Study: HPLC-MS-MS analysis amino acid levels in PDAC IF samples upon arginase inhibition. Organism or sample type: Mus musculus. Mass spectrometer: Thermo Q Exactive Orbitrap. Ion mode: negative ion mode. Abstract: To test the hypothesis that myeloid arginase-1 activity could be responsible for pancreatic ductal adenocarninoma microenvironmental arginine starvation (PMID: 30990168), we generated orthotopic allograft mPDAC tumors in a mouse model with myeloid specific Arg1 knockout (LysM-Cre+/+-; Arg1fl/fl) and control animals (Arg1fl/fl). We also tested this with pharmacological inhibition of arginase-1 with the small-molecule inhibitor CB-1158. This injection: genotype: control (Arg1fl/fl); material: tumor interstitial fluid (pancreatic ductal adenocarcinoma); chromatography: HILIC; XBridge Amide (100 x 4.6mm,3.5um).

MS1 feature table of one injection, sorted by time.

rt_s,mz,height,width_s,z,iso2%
465,141.0225,7.7e4,11,-,-
465,126.0197,6.2e4,16,-,-
465,158.0145,5.9e4,6,-,-
465,224.9782,3.5e4,13,-,-
465,154.0456,3.2e4,9,-,-
465,186.1136,3.1e4,16,-,-
466,349.1256,6.7e5,10,1,-
466,280.1039,3.6e5,10,-,-
466,201.0254,1.7e5,28,-,-
466,72.9932,1.5e5,25,-,-
466,338.0733,1.5e5,10,-,-
466,128.1873,1.3e5,13,-,-
466,248.9734,1.0e5,30,-,-
466,134.9436,9.3e4,23,-,-
466,152.0484,9.3e4,10,-,-
466,104.0353,6.2e4,17,-,-
466,161.0091,5.7e4,51,-,-
466,140.0353,3.6e4,15,-,-
468,116.9725,5.6e5,27,-,-
468,128.0298,3.4e5,7,-,-
468,223.0200,2.0e5,16,-,-
468,351.1413,1.6e5,10,-,-
468,118.9695,1.4e5,28,-,-
468,128.0278,1.3e5,11,-,-
468,238.9939,1.1e5,20,-,-
468,262.1296,8.6e4,8,-,-
468,105.0457,7.0e4,20,-,-
468,145.0870,4.8e4,18,-,-
468,254.9679,3.8e4,14,-,-
469,89.0481,5.3e5,7,-,-
469,133.0523,3.4e5,20,-,-
469,89.2009,2.6e5,7,-,-
469,257.0779,2.5e5,10,-,-
469,319.0786,1.5e5,10,-,-
469,279.0598,1.4e5,8,-,-
469,185.9940,1.3e5,11,-,-
469,164.0122,1.0e5,11,-,-
469,201.9681,9.1e4,8,-,-
469,125.9000,8.6e4,27,-,-
469,213.0130,8.0e4,10,-,-
469,308.0640,6.2e4,10,-,-
469,196.0227,3.9e4,8,-,-
469,357.0926,3.7e4,7,-,-
469,240.0489,3.5e4,8,-,-
471,210.0384,2.5e5,11,-,-
471,217.1081,2.2e5,73,-,-
471,187.0725,2.2e5,11,-,-
471,266.0699,2.0e5,13,-,-
471,129.0324,2.0e5,11,-,-
471,158.1186,9.9e4,10,-,-
471,189.0405,9.7e4,10,-,-
471,203.0675,7.9e4,8,-,-
471,133.0458,7.8e4,10,-,-
471,166.9840,3.5e4,26,-,-
471,123.0615,3.4e4,14,-,-
472,217.0030,4.6e5,25,-,-
472,365.1206,3.5e5,8,-,-
472,89.0348,3.3e5,16,-,-
472,288.0708,2.4e5,10,-,-
472,272.0968,2.2e5,10,-,-
472,278.0437,1.2e5,8,-,-
472,202.1085,1.2e5,10,-,-
472,262.0697,1.1e5,8,-,-
472,302.0006,1.0e5,10,-,-
472,224.0233,9.4e4,11,-,-
472,198.0902,7.8e4,7,-,-
472,127.0513,7.0e4,13,-,-
472,218.0671,5.7e4,10,-,-
472,112.0235,5.6e4,40,-,-
472,192.0983,5.0e4,7,-,-
472,141.0622,4.7e4,18,-,-
472,127.0768,4.7e4,10,-,-
472,116.0254,4.5e4,23,-,-
472,370.0744,4.3e4,7,-,-
473,189.0905,6.0e5,10,-,-
473,308.0988,4.1e5,7,-,-
473,198.0747,2.9e5,9,-,-
473,214.0487,2.2e5,9,-,-
473,236.0775,1.9e5,7,-,-
473,208.1191,1.7e5,18,-,-
473,204.0885,1.5e5,10,-,-
473,338.1094,6.9e4,7,-,-
473,326.1099,6.0e4,9,-,-
473,218.0732,4.5e4,6,-,-
473,353.2152,3.5e4,6,-,-
475,79.9571,3.6e5,7,-,-
475,227.0592,2.4e5,7,-,-
475,352.1221,2.2e5,11,-,-
475,208.9346,1.6e5,7,-,-
475,197.9400,1.5e5,7,-,-
475,196.0728,1.4e5,10,-,-
475,135.0316,1.2e5,7,-,-
475,88.6348,1.2e5,11,-,-
475,212.0595,1.2e5,6,-,-
475,192.0337,1.1e5,14,-,-
475,181.9661,1.1e5,21,-,-
475,220.0625,1.1e5,11,-,-
475,138.9876,9.6e4,9,-,-
475,353.0644,9.5e4,6,-,-
475,175.0014,8.4e4,11,-,-
475,89.4186,8.2e4,9,-,-
475,157.0506,8.2e4,11,-,-
475,286.0807,8.1e4,18,-,-
475,169.8774,6.9e4,34,-,-
475,254.1065,6.6e4,6,-,-
475,280.0676,6.1e4,7,-,-
475,234.9757,4.8e4,33,-,-
475,304.2365,4.8e4,24,-,-
476,361.0927,5.0e5,9,-,-
476,89.0477,4.9e5,11,-,-
476,89.2008,2.6e5,6,-,-
476,297.9728,1.4e5,10,-,-
476,117.0690,1.2e5,11,-,-
476,120.0788,7.0e4,18,-,-
476,433.9751,4.8e4,13,-,-
478,124.0438,5.8e5,7,-,-
478,124.6527,1.5e5,7,-,-
478,199.9693,9.7e4,9,-,-
478,90.0307,8.9e4,13,-,-
478,148.9912,4.8e4,11,-,-
478,158.9391,4.5e4,31,-,-
478,81.9531,4.0e4,7,-,-
478,368.9809,3.6e4,13,-,-
478,88.0122,3.5e4,9,-,-
479,89.0299,2.3e5,9,-,-
479,123.7185,1.9e5,7,-,-
479,134.0282,1.8e5,13,-,-
479,106.9808,1.5e5,10,-,-
479,173.0569,1.2e5,10,-,-
479,166.0292,9.6e4,10,-,-
479,193.0716,9.4e4,14,-,-
479,182.0322,8.9e4,7,-,-
479,281.9965,8.6e4,13,-,-
479,122.0329,8.0e4,44,-,-
479,115.9398,7.0e4,11,-,-
479,191.9949,6.1e4,11,-,-
479,273.0000,5.9e4,13,-,-
479,229.0482,5.9e4,10,-,-
479,116.0571,5.2e4,16,-,-
479,293.1144,5.1e4,7,-,-
479,304.0342,5.0e4,9,-,-
479,116.0861,4.9e4,10,-,-
481,287.0522,6.2e5,9,-,-
481,89.0145,3.2e5,11,-,-
481,253.0930,2.4e5,14,-,-
481,374.0372,1.8e5,9,-,-
481,288.9746,1.4e5,14,-,-
481,499.0516,1.3e5,10,-,-
481,123.3648,1.3e5,11,-,-
481,134.8947,1.1e5,9,-,-
481,132.0303,8.7e4,17,-,-
481,411.9932,7.7e4,10,-,-
481,207.9687,7.1e4,11,-,-
481,254.0339,6.0e4,10,-,-
481,185.0820,5.5e4,17,-,-
481,208.0062,4.7e4,13,-,-
482,334.0816,2.3e5,13,-,-
482,181.0290,1.6e5,9,-,-
482,124.6545,1.6e5,11,-,-
482,128.0072,5.6e4,11,-,-
482,139.0513,4.3e4,31,-,-
483,123.7197,6.6e5,7,-,-
483,124.0442,6.1e5,13,-,-
483,221.9844,6.0e5,17,-,-
483,124.2956,3.9e5,13,-,-
483,171.0664,1.9e5,10,-,-
483,123.3666,1.6e5,14,-,-
483,174.0408,1.2e5,9,-,-
483,123.9873,8.9e4,10,-,-
483,287.1281,7.4e4,13,-,-
483,134.8651,7.4e4,11,-,-
483,223.9817,5.3e4,10,-,-
485,123.9695,6.4e5,9,-,-
485,306.0866,4.1e5,10,-,-
485,173.0820,3.4e5,10,-,-
485,119.9763,2.2e5,10,-,-
485,297.0463,1.8e5,10,-,-
485,259.1298,1.2e5,10,-,-
485,114.9364,9.7e4,49,-,-
485,271.1035,8.4e4,10,-,-
485,130.0587,4.7e4,12,-,-
486,316.0347,4.2e5,11,-,-
486,311.0621,4.1e5,7,-,-
486,298.0239,2.3e5,16,-,-
486,158.9119,1.7e5,17,-,-
486,325.0949,1.6e5,6,-,-
486,323.0793,1.1e5,13,-,-
486,167.8777,7.7e4,34,-,-
486,115.0532,7.6e4,11,-,-
488,327.0571,6.7e5,9,1,-
488,226.0124,4.4e5,10,-,-
488,159.0299,4.2e5,10,-,-
488,254.0154,4.0e5,9,-,-
488,119.0666,3.1e5,10,-,-
488,112.9880,3.0e5,10,-,-
488,128.0717,3.0e5,13,-,-
488,123.9023,2.8e5,14,-,-
488,309.0464,2.6e5,9,-,-
488,367.0523,2.4e5,6,-,-
488,211.0015,1.9e5,7,-,-
